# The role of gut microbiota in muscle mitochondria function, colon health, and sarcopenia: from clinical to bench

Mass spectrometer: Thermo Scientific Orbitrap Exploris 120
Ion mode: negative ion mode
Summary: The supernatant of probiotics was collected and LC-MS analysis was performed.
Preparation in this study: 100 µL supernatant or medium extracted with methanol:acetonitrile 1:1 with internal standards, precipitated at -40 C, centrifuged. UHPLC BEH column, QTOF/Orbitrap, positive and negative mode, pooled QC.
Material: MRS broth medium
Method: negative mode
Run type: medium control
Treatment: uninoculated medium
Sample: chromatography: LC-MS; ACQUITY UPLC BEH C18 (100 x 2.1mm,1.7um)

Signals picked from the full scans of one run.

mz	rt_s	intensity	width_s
327.1	115	1.1e6	4
354.2	115	1.0e6	5
188.1	115	9.1e5	8
376.1	115	7.7e5	5
393.0	115	7.6e5	6
577.1	115	6.6e5	5
532.3	115	4.6e5	4
413.1	115	3.8e5	9
412.1	115	3.2e5	4
121.0	115	2.7e5	63
474.1	115	2.4e5	5
527.2	115	2.4e5	3
461.1	115	2.2e5	6
275.0	115	2.2e5	6
347.1	115	2.0e5	6
462.1	115	1.8e5	5
433.2	115	1.5e5	5
555.1	115	1.4e5	3
150.1	115	1.3e5	7
669.4	115	1.3e5	17
427.3	115	1.2e5	9
777.1	115	1.1e5	3
500.2	115	9.9e4	4
482.2	115	7.7e4	5
378.1	115	9.5e5	6
152.0	115	4.2e5	5
109.0	115	3.7e5	10
96.0	115	2.9e5	5
593.1	115	1.7e5	5
554.2	115	1.4e5	3
153.0	116	1.1e6	5
362.1	116	5.7e5	7
151.0	116	5.5e5	5
156.0	116	3.3e5	5
446.3	116	3.1e5	5
397.0	116	2.6e5	6
107.1	116	2.4e5	5
86.0	116	1.9e5	15
399.1	116	1.8e5	8
321.1	116	1.8e5	8
493.2	116	1.4e5	10
387.2	116	9.5e4	7
599.2	117	8.8e4	7
475.1	117	5.5e4	3
332.1	117	6.2e5	3
388.2	117	6.0e5	3
501.1	117	4.1e5	5
629.2	117	3.3e5	4
492.3	117	2.4e5	5
323.1	117	2.3e5	6
566.2	117	2.1e5	3
552.3	117	1.5e5	5
428.2	117	1.4e5	4
353.1	117	7.5e4	6
385.1	117	6.6e4	6
311.2	118	1.7e6	5
459.3	118	1.2e6	3
481.3	118	1.1e6	4
409.2	118	1.0e6	5
247.1	118	1.0e6	3
407.2	118	9.3e5	5
348.2	118	5.3e5	3
445.2	118	4.7e5	5
287.1	118	4.6e5	4
398.1	118	4.2e5	3
511.3	118	3.1e5	5
437.2	118	2.5e5	3
127.0	118	2.2e5	11
681.3	118	2.0e5	3
497.3	118	1.9e5	3
337.2	118	1.8e5	9
470.1	118	1.0e5	7
545.3	118	1.0e5	4
553.3	118	9.3e4	3
236.1	119	6.3e5	4
307.1	119	6.1e5	4
336.2	119	2.3e5	4
439.3	119	1.7e5	6
485.1	119	1.6e5	3
253.1	119	1.1e5	7
566.4	119	8.8e4	3
302.1	119	1.6e6	3
174.0	119	1.1e6	9
241.1	119	7.4e5	4
251.1	119	4.7e5	5
374.2	119	4.4e5	9
350.2	119	3.7e5	6
392.2	119	2.3e5	11
370.1	119	1.4e5	7
496.3	119	1.4e5	4
393.2	119	1.1e5	5
291.1	119	9.9e4	10
768.5	119	7.0e4	7
1015.6	119	6.8e4	5
202.1	120	7.6e5	7
463.2	120	3.1e5	4
345.1	120	2.6e5	3
138.1	120	2.3e5	4
413.3	120	1.5e5	23
502.2	120	1.3e5	7
515.3	120	1.1e5	5
297.2	120	9.9e4	17
471.2	120	7.8e4	4
148.0	120	6.0e4	11
491.2	120	5.9e4	3
453.3	121	1.0e6	4
186.1	121	8.0e5	9
192.1	121	7.5e5	7
285.1	121	6.2e5	4
280.1	121	3.1e5	5
232.1	121	3.1e5	5
334.2	121	3.0e5	5
444.2	121	2.8e5	3
586.4	121	2.7e5	5
195.1	121	2.2e5	7
225.1	121	2.2e5	14
124.0	121	2.0e5	23
631.3	121	1.4e5	3
489.3	121	1.4e5	3
224.2	121	1.2e5	12
1059.6	121	8.7e4	8
219.0	121	8.3e4	6
324.1	121	7.9e4	11
396.2	121	7.8e4	3
433.2	121	6.8e4	9
606.3	121	5.9e4	3
214.1	121	7.6e5	4
255.2	121	6.3e5	10
522.3	121	2.3e5	5
306.2	121	2.0e5	3
373.1	121	1.6e5	3
584.4	121	1.4e5	4
512.2	121	8.6e4	9
94.0	121	7.0e4	5
92.0	121	6.5e4	5
292.1	121	6.2e4	5
532.3	122	8.2e5	4
554.2	122	1.1e5	4
737.4	122	6.3e4	4
161.0	123	7.9e5	6
390.2	123	6.8e5	3
417.2	123	6.0e5	3
188.1	123	4.4e5	4
709.4	123	1.5e5	3
538.3	123	7.7e4	9
1103.6	123	7.6e4	11
379.1	123	1.1e6	3
213.1	123	9.2e5	4
329.1	123	7.1e5	7
399.3	123	3.5e5	4
123.1	123	2.2e5	4
252.1	123	2.1e5	5
165.1	123	1.9e5	5
499.2	123	1.6e5	3
360.1	123	9.6e4	3
485.2	123	8.0e4	9
173.1	124	7.8e5	4
314.2	124	6.3e5	4
196.1	124	6.3e5	5
143.0	124	5.7e5	4
100.0	124	4.6e5	4
338.1	124	1.1e5	4
416.1	124	6.2e4	6
185.0	125	7.0e5	4
245.1	125	6.1e5	3
258.1	125	2.5e5	5
190.0	125	2.4e5	3
166.1	125	2.2e5	5
368.2	125	1.7e5	3
371.1	125	9.2e4	5
517.2	125	7.2e4	10
293.2	125	1.4e6	4
160.0	125	1.3e6	3
264.1	125	4.3e5	4
351.1	125	2.6e5	4
197.1	125	2.2e5	7
209.0	125	1.0e5	3
510.3	125	7.7e4	6
456.2	125	7.3e4	3
404.2	125	6.7e4	4
431.2	125	5.9e4	5
403.2	125	5.1e4	5
498.3	125	4.7e4	7
325.0	126	1.1e6	3
340.2	126	7.4e5	4
108.0	126	5.7e5	4
318.1	126	4.4e5	3
348.2	126	1.9e5	3
234.1	126	1.6e5	5
453.3	126	1.4e5	3
397.2	126	1.0e5	5
1147.6	126	9.4e4	10
602.3	126	9.0e4	5
467.1	126	7.5e4	7
500.3	126	6.4e4	6
512.3	126	4.8e4	5
344.2	127	1.3e6	9
273.1	127	8.2e5	6
263.1	127	7.6e5	5
253.1	127	6.0e5	3
255.2	127	5.8e5	5
246.1	127	5.5e5	4
445.2	127	5.2e5	4
310.0	127	2.5e5	3
443.3	127	2.3e5	12
452.2	127	2.0e5	3
412.1	127	1.7e5	4
496.3	127	1.5e5	5
366.2	127	1.5e5	4
457.1	127	1.2e5	4
415.1	127	1.1e5	4
249.1	127	8.4e5	3
235.1	127	6.7e5	3
441.1	127	5.7e5	3
381.1	127	4.3e5	4
419.1	127	3.4e5	3
417.2	127	2.4e5	3
270.1	127	2.3e5	3
126.1	127	1.8e5	13
204.1	127	1.2e5	9
282.1	127	1.1e5	5
322.1	127	8.7e4	11
401.2	127	7.3e4	5
542.3	127	5.7e4	5
300.2	128	1.1e6	5
557.1	128	7.8e5	3
243.1	128	5.6e5	5
349.1	128	5.3e5	4
561.2	128	4.4e5	4
334.2	128	4.1e5	4
208.0	128	2.9e5	3
803.2	128	2.5e5	3
825.2	128	2.2e5	3
203.1	128	2.1e5	5
135.0	128	1.9e5	3
470.3	128	1.7e5	4
352.1	128	1.5e5	4
829.3	128	1.4e5	4
211.1	128	1.4e5	7
573.1	128	1.4e5	5
571.1	128	1.0e5	3
332.1	128	9.9e4	5
583.2	128	9.6e4	3
421.1	128	9.4e4	3
463.2	128	8.6e4	6
176.0	128	8.3e4	9
568.3	128	7.3e4	5
363.2	128	6.6e4	3
612.3	128	5.4e4	3
1148.6	128	5.3e4	5
306.2	129	5.3e5	3
503.3	129	4.4e5	4
119.0	129	4.0e5	7
222.0	129	1.5e5	3
330.1	129	1.3e5	9
359.1	129	1.2e5	4
574.2	129	9.7e4	3
1191.7	129	7.5e4	11
265.1	129	1.5e6	3
232.0	129	4.4e5	3
333.1	129	3.5e5	3
643.2	129	2.5e5	3
313.2	129	2.2e5	3
320.2	129	1.9e5	4
365.2	129	1.5e5	6
227.1	130	1.2e6	3
314.2	130	9.2e5	5
543.2	130	7.7e5	3
551.2	130	6.5e5	3
375.1	130	4.4e5	3
483.2	130	4.1e5	3
379.1	130	3.9e5	3
465.2	130	3.1e5	3
252.1	130	2.8e5	5
357.1	130	2.3e5	4
387.1	130	1.8e5	4
565.2	130	1.4e5	3
459.2	130	1.2e5	7
435.2	130	1.1e5	3
752.4	130	9.7e4	3
395.2	130	5.8e4	10
356.1	130	5.1e4	9
201.0	131	1.6e6	4
504.3	131	4.0e5	8
327.2	131	2.7e5	3
292.1	131	9.4e4	3
620.3	131	8.1e4	5
302.1	131	6.3e4	5
350.1	131	4.9e4	5
364.2	131	6.2e5	8
616.3	131	4.0e5	3
171.0	131	2.8e5	7
385.2	131	2.4e5	5
621.3	131	2.0e5	5
448.3	131	1.9e5	3
556.3	131	8.0e4	3
360.1	131	5.9e4	3
190.1	132	4.3e5	5
378.2	132	2.2e5	4
518.2	132	2.0e5	3
159.0	132	8.1e4	6
538.3	132	5.7e4	4
376.2	133	6.8e5	3
273.1	133	5.5e5	3
274.1	133	2.1e5	6
239.1	133	1.5e5	3
78.0	133	1.2e5	3
137.0	133	6.5e4	16
300.2	133	9.4e5	4
255.2	133	5.6e5	17
277.1	133	5.4e5	8
237.1	133	4.3e5	3
439.2	133	4.0e5	8
411.2	133	3.7e5	3
348.1	133	3.4e5	4
429.3	133	2.6e5	6
160.0	133	2.1e5	3
228.1	133	1.7e5	3
355.1	133	1.7e5	5
393.2	133	1.6e5	4
248.1	133	1.2e5	3
484.1	133	1.2e5	3
337.1	133	1.1e5	5
514.2	133	7.9e4	4
428.2	133	7.7e4	11
524.3	133	7.1e4	9
526.3	133	6.9e4	4
361.1	133	6.1e4	3
596.2	133	5.5e4	6
212.1	134	5.5e5	4
172.1	134	3.1e5	9
154.1	134	3.0e5	3
236.1	134	1.8e5	5
145.1	134	1.6e5	3
641.4	134	1.3e5	3
366.2	134	1.2e5	3
599.3	134	1.0e5	6
312.1	135	7.5e5	4
134.0	135	5.8e5	4
372.1	135	5.3e5	4
261.1	135	4.5e5	3
143.0	135	2.9e5	7
234.0	135	2.8e5	5
97.0	135	2.2e5	5
352.2	135	9.4e4	4
222.1	135	1.7e6	3
286.2	135	9.1e5	5
482.3	135	5.4e5	4
525.3	135	7.8e4	5
582.3	135	4.8e4	5
188.1	136	1.6e6	3
405.2	136	1.3e6	9
164.1	136	1.3e6	3
197.1	136	1.2e6	3
572.3	136	1.1e6	3
457.2	136	9.0e5	3
501.3	136	5.5e5	4
731.4	136	4.7e5	3
471.3	136	4.0e5	4
450.2	136	3.4e5	2
521.3	136	3.3e5	3
323.1	136	3.2e5	3
528.3	136	3.0e5	3
464.2	136	2.1e5	4
449.2	136	1.4e5	4
647.3	136	1.4e5	3
263.1	136	1.4e5	5
363.1	136	1.3e5	4
182.0	136	1.2e5	4
440.2	136	1.1e5	10
353.1	136	1.0e5	3
385.2	136	1.0e5	9
716.4	136	9.6e4	4
375.2	136	8.8e4	4
554.3	136	8.3e4	3
456.3	136	7.7e4	8
383.1	136	4.5e4	7
111.0	137	1.1e6	4
208.1	137	9.5e5	3
304.1	137	6.8e5	3
419.2	137	6.3e5	3
505.2	137	5.7e5	3
556.2	137	4.8e5	3
661.4	137	1.7e5	3
256.2	137	1.4e5	48
430.2	137	1.4e5	4
426.2	137	1.3e5	3
152.0	137	1.3e5	2
269.2	137	9.0e4	13
446.2	137	6.6e4	6
649.4	137	6.5e4	3
531.2	137	5.5e4	4
540.3	137	1.5e6	3
507.2	137	5.2e5	2
745.4	137	3.5e5	3
550.4	137	3.4e5	12
448.3	137	3.0e5	3
257.1	137	2.8e5	4
469.2	137	1.8e5	2
290.1	137	1.3e5	5
